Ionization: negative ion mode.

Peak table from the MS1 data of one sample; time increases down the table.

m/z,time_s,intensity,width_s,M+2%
170.830,689,2.6e1,6,-
136.888,689,1.6e1,4,-
102.944,689,1.5e1,4,-
118.990,689,6.1e0,3,-
103.920,690,1.0e1,6,-
141.864,690,1.0e1,5,-
178.972,690,8.1e0,6,-
225.798,690,5.1e0,5,-
125.924,691,1.4e1,4,-
145.929,691,1.0e1,6,-
618.938,691,7.1e0,5,-
505.270,691,4.4e0,4,-
134.894,692,2.5e1,8,-
162.982,692,1.0e1,6,-
199.851,693,1.7e1,2,-
188.850,693,1.0e1,6,-
122.894,693,6.1e0,5,-
368.984,693,6.1e0,3,-
137.007,693,4.4e1,9,-
297.154,693,2.5e1,7,-
173.875,693,1.1e1,3,-
161.865,694,1.7e1,7,-
129.867,694,5.0e0,5,-
172.831,694,2.9e1,11,-
485.279,694,1.4e1,3,-
197.808,695,3.8e1,5,-
143.864,695,9.1e0,14,-
163.860,695,7.1e0,5,-
159.980,695,3.0e0,5,-
170.837,695,3.6e1,4,-
134.988,695,1.2e1,7,-
146.933,695,8.1e0,6,-
195.808,696,3.7e1,9,-
199.806,696,2.4e1,7,-
114.934,696,1.3e1,11,-
339.197,696,2.7e1,6,-
337.202,697,1.0e1,10,-
208.822,697,9.1e0,6,-
103.919,697,7.1e0,6,-
215.856,697,4.4e0,5,-
170.833,697,3.1e1,7,-
112.986,697,1.6e1,4,-
183.015,698,1.1e1,7,-
168.834,698,1.8e1,4,-
207.837,698,1.1e1,6,-
197.811,699,4.7e1,5,-
162.840,700,3.7e1,11,-
173.873,700,7.1e0,7,-
144.921,700,9.1e0,9,-
132.898,701,4.1e0,3,-
164.834,701,1.3e1,7,-
134.896,702,2.3e1,7,-
161.870,702,1.6e1,3,-
199.849,703,1.8e1,8,-
114.939,703,1.5e1,3,-
113.926,703,6.1e0,4,-
637.138,703,3.0e0,8,-
174.862,703,9.4e0,5,-
153.869,703,9.1e0,8,-
277.183,703,4.5e0,3,-
120.897,703,4.1e0,5,-
125.875,704,3.4e1,4,-
141.868,704,1.4e1,9,-
178.865,704,5.8e0,4,-
172.831,704,3.1e1,10,-
297.151,705,3.4e1,3,-
206.972,705,1.8e1,5,-
145.927,706,7.1e0,5,-
187.982,706,7.1e0,4,-
126.880,706,4.1e0,5,-
199.804,707,2.3e1,10,-
177.851,707,1.3e1,3,-
174.831,707,1.1e1,9,-
100.931,707,3.2e1,25,-
195.809,707,2.9e1,6,-
135.895,707,7.1e0,4,-
127.869,708,2.6e1,3,-
297.148,708,1.6e1,4,-
136.896,708,1.4e1,6,-
173.860,708,7.0e0,7,-
159.868,708,1.5e1,5,-
118.903,708,7.8e0,6,-
337.199,709,1.4e1,8,-
146.934,709,1.1e1,9,-
485.280,710,1.2e1,4,-
178.978,710,6.1e0,4,-
197.806,711,4.2e1,9,-
127.873,711,2.1e1,10,-
266.151,712,1.8e1,3,-
102.951,712,1.5e1,3,-
136.890,712,1.4e1,5,-
103.916,712,5.6e0,12,-
164.839,712,1.5e1,4,-
173.871,712,1.1e1,5,-
178.855,712,6.1e0,5,-
125.875,713,3.5e1,13,-
162.837,713,3.5e1,7,-
339.206,713,2.1e1,3,-
162.985,713,9.1e0,8,-
117.927,715,3.0e1,24,-
118.995,715,1.2e1,4,-
199.848,715,9.1e0,4,-
170.831,716,3.0e1,6,-
125.870,716,2.5e1,4,-
216.855,716,1.0e1,7,-
187.855,716,7.0e0,6,-
195.814,717,3.7e1,4,-
162.842,717,3.3e1,8,-
101.934,717,8.1e0,5,-
145.929,717,5.1e0,6,-
159.871,717,1.2e1,2,-
141.864,717,1.0e1,5,-
143.864,717,7.3e0,6,-
368.977,717,7.1e0,5,-
485.268,718,1.9e1,8,-
311.173,718,1.7e1,5,-
162.982,718,1.0e1,3,-
195.808,719,2.7e1,3,-
141.868,719,1.8e1,9,-
112.988,720,1.0e1,4,-
179.848,720,7.1e0,4,-
405.262,720,2.9e1,7,-
339.194,720,2.0e1,5,-
178.981,720,9.8e0,3,-
125.928,721,1.4e1,6,-
205.833,721,7.3e0,3,-
189.869,721,5.1e0,3,-
125.872,722,3.0e1,5,-
197.810,722,4.4e1,6,-
137.006,722,3.0e1,22,-
199.803,723,1.8e1,7,-
112.983,724,1.1e1,7,-
309.165,724,7.3e0,5,-
162.838,724,3.2e1,15,-
199.849,725,1.3e1,6,-
157.865,725,8.4e0,3,-
178.973,725,8.1e0,4,-
341.712,725,4.1e0,4,-
405.261,726,2.6e1,3,-
168.833,726,1.8e1,4,-
187.977,726,9.1e0,8,-
103.915,726,6.1e0,7,-
178.838,727,6.3e0,4,-
195.810,728,3.9e1,14,-
134.890,728,2.9e1,4,-
102.946,728,2.1e1,6,-
339.197,728,2.0e1,7,-
138.869,728,6.1e0,6,-
197.807,728,4.4e1,17,-
199.850,729,1.9e1,5,-
206.970,729,1.8e1,4,-
134.983,730,9.1e0,7,-
147.892,730,4.1e0,4,-
241.792,730,5.1e0,3,-
118.927,731,1.4e1,5,-
180.864,731,1.1e1,3,-
178.976,731,9.8e0,7,-
113.927,731,8.1e0,4,-
125.927,732,1.5e1,9,-
183.008,732,1.2e1,7,-
141.868,732,1.3e1,5,-
162.982,733,1.2e1,3,-
144.921,733,9.1e0,7,-
170.833,734,3.9e1,29,-
160.841,734,3.3e1,10,-
208.831,734,7.1e0,4,-
421.205,734,5.1e0,4,-
206.971,735,1.4e1,3,-
265.145,735,1.5e1,5,-
112.981,735,1.1e1,7,-
155.872,735,5.1e0,6,-
134.891,736,2.6e1,4,-
127.869,736,1.8e1,8,-
174.830,736,1.5e1,8,-
161.858,737,1.7e1,3,-
123.898,737,7.1e0,3,-
118.987,737,5.1e0,4,-
137.010,738,3.3e1,6,-
405.261,738,2.9e1,4,-
172.836,738,2.8e1,2,-
103.922,738,8.1e0,7,-
229.022,738,4.1e0,5,-
132.904,738,4.1e0,4,-
325.180,738,1.2e1,3,-
187.847,738,9.1e0,6,-
159.875,739,8.5e0,5,-
199.802,740,2.0e1,10,-
118.991,740,1.1e1,3,-
178.977,740,7.9e0,3,-
125.877,740,2.0e1,4,-
206.965,740,1.3e1,3,-
114.932,741,1.4e1,7,-
134.990,741,8.1e0,8,-
102.949,741,1.5e1,4,-
183.013,742,1.4e1,7,-
517.127,743,4.1e0,6,-
125.929,743,9.1e0,4,-
103.916,743,3.0e0,9,-
134.894,744,3.6e1,14,-
197.803,744,3.5e1,4,-
195.812,744,3.2e1,14,-
234.823,744,5.1e0,6,-
368.981,744,5.1e0,6,-
160.841,744,2.9e1,4,-
217.857,744,8.1e0,4,-
486.278,745,1.1e1,3,-
168.991,745,7.1e0,7,-
113.924,745,6.1e0,6,-
117.925,745,3.3e1,3,-
339.196,745,1.9e1,9,-
127.870,745,1.7e1,7,-
180.885,745,5.1e0,5,-
168.838,746,2.6e1,6,-
134.985,746,9.1e0,7,-
153.874,746,8.1e0,7,-
155.868,746,5.1e0,4,-
137.008,747,3.3e1,24,-
125.875,747,2.1e1,5,-
146.935,747,1.0e1,4,-
135.893,747,9.3e0,7,-
187.978,747,7.1e0,7,-
114.936,748,9.2e0,5,-
179.838,748,6.1e0,4,-
118.900,748,4.1e0,5,-
155.865,749,5.1e0,5,-
132.865,749,4.1e0,5,-
102.948,750,1.5e1,13,-
114.932,750,1.3e1,7,-
162.984,750,1.0e1,9,-
445.242,750,7.6e0,6,-
159.865,751,1.4e1,5,-
683.477,751,7.1e0,4,-
117.928,752,3.1e1,38,-
127.871,752,1.6e1,5,-
637.133,752,7.3e0,7,-
137.008,753,3.4e1,28,-
118.928,753,1.2e1,5,-
170.833,754,3.2e1,11,-
158.858,754,6.1e0,4,-
153.867,754,6.1e0,3,-
325.176,754,1.5e1,5,-
125.874,755,2.6e1,5,-
195.812,756,3.4e1,4,-
125.931,756,1.5e1,3,-
183.012,756,1.5e1,9,-
118.992,756,8.7e0,4,-
172.830,756,3.0e1,5,-
206.971,756,1.4e1,7,-
161.866,756,1.1e1,5,-
134.977,756,6.1e0,4,-
715.513,756,3.0e0,5,-
197.806,757,4.3e1,9,-
112.983,757,1.7e1,7,-
187.857,757,6.1e0,8,-
143.865,758,7.1e0,5,-
249.154,758,4.1e0,3,-
405.265,758,3.8e1,12,-
217.866,758,9.7e0,3,-
170.834,759,3.8e1,16,-
219.846,759,3.0e0,5,-
100.931,759,3.5e1,28,-
406.274,760,1.0e1,5,-
177.852,760,8.1e0,4,-
143.870,760,6.1e0,6,-
421.231,760,5.4e0,5,-
162.839,761,2.9e1,23,-
486.278,761,1.3e1,7,-
637.145,761,7.1e0,6,-
174.827,761,1.4e1,10,-
178.978,761,8.1e0,6,-
216.847,761,8.1e0,5,-
183.008,762,6.1e0,3,-
103.921,763,6.1e0,5,-
195.807,763,2.5e1,7,-
179.838,763,4.1e0,6,-
112.985,764,1.8e1,5,-
178.863,764,4.8e0,8,-
134.890,765,3.0e1,4,-
250.144,765,1.2e1,3,-
174.827,765,1.9e1,4,-
157.863,766,6.1e0,8,-
486.292,766,2.1e1,6,-
118.899,766,5.1e0,3,-
182.876,766,5.1e0,5,-
195.810,767,2.8e1,15,-
325.178,767,1.6e1,4,-
142.943,767,4.1e0,8,-
145.924,768,1.0e1,4,-
205.847,768,8.1e0,2,-
162.839,768,2.3e1,24,-
127.874,768,1.6e1,8,-
339.197,769,7.1e0,3,-
146.943,769,5.3e0,3,-
102.942,769,1.7e1,6,-
683.467,769,5.1e0,4,-
125.928,770,1.4e1,4,-
144.919,770,1.1e1,3,-
137.006,770,2.7e1,6,-
160.838,770,2.4e1,8,-
159.870,771,1.3e1,8,-
128.928,771,9.1e0,5,-
143.863,771,4.1e0,5,-
309.170,771,2.3e1,6,-
136.894,771,1.8e1,8,-
164.830,771,6.3e0,6,-
501.113,772,7.1e0,4,-
113.928,772,4.4e0,7,-
170.831,772,3.7e1,13,-
178.981,772,7.1e0,4,-
138.894,772,4.1e0,3,-
125.871,773,2.5e1,9,-
155.868,773,7.1e0,3,-
164.839,774,8.9e0,8,-
151.875,774,6.1e0,5,-
168.835,775,3.2e1,25,-
172.830,776,3.3e1,13,-
197.807,776,3.8e1,10,-
160.844,776,3.2e1,7,-
299.261,776,1.8e1,10,-
102.946,776,1.5e1,4,-
157.930,776,3.0e0,5,-
192.830,777,6.1e0,4,-
312.167,778,1.1e1,5,-
113.923,778,7.1e0,4,-
405.268,779,2.9e1,5,-
183.008,779,1.0e1,4,-
134.988,779,1.0e1,4,-
208.817,779,8.1e0,5,-
264.160,779,1.1e1,2,-
180.859,779,8.2e0,12,-
170.836,780,3.8e1,5,-
174.832,780,1.7e1,7,-
136.885,780,1.4e1,4,-
128.930,780,9.1e0,6,-
293.177,780,8.1e0,4,-
168.837,781,2.7e1,8,-
118.924,781,8.2e0,5,-
100.931,781,4.6e1,21,-
120.902,781,4.1e0,5,-
200.853,782,1.1e1,10,-
125.873,782,1.5e1,12,-
112.984,782,1.5e1,7,-
161.865,782,1.4e1,2,-
309.167,783,2.3e1,5,-
146.928,783,7.1e0,3,-
486.279,783,4.2e1,15,-
118.897,783,9.0e0,4,-
114.931,784,1.2e1,4,-
163.864,784,8.5e0,6,-
144.927,784,6.0e0,4,-
127.930,784,5.1e0,4,-
299.254,784,2.4e1,10,-
265.154,785,1.2e1,5,-
197.855,785,8.9e0,9,-
134.987,785,6.1e0,3,-
172.826,785,3.1e1,3,-
199.852,786,2.1e1,9,-
174.831,786,2.0e1,3,-
117.924,786,2.7e1,8,-
487.290,786,8.1e0,4,-
164.842,786,7.5e0,3,-
265.138,787,8.1e0,3,-
114.935,787,1.5e1,15,-
127.870,787,1.0e1,10,-
263.168,788,3.3e1,9,-
125.929,788,1.2e1,4,-
155.866,788,4.7e0,3,-
496.715,788,3.0e0,4,-
168.834,789,2.5e1,8,-
170.833,789,4.1e1,10,-
118.904,790,7.1e0,4,-
172.827,791,3.5e1,4,-
135.899,791,5.1e0,4,-
405.265,791,2.9e1,6,-
136.893,791,2.5e1,5,-
325.184,791,2.2e1,13,-
137.008,792,2.8e1,19,-
183.858,792,6.1e0,4,-
126.931,792,6.1e0,4,-
293.179,793,1.5e1,8,-
421.217,793,1.0e1,3,-
118.992,793,7.1e0,5,-
110.893,794,3.0e0,7,-
200.856,794,1.7e1,3,-
134.892,795,3.9e1,21,-
162.985,795,1.0e1,6,-
709.508,795,4.1e0,4,-
170.830,795,4.4e1,8,-
102.952,796,1.7e1,4,-
128.931,796,9.1e0,8,-
123.900,796,6.1e0,4,-
160.845,797,2.0e1,5,-
199.803,797,1.6e1,5,-
136.873,797,9.3e0,4,-
159.874,797,7.8e0,5,-
117.927,797,3.3e1,20,-
197.857,797,1.1e1,5,-
709.472,797,5.1e0,5,-
486.289,798,4.5e1,6,-
136.897,798,1.6e1,4,-
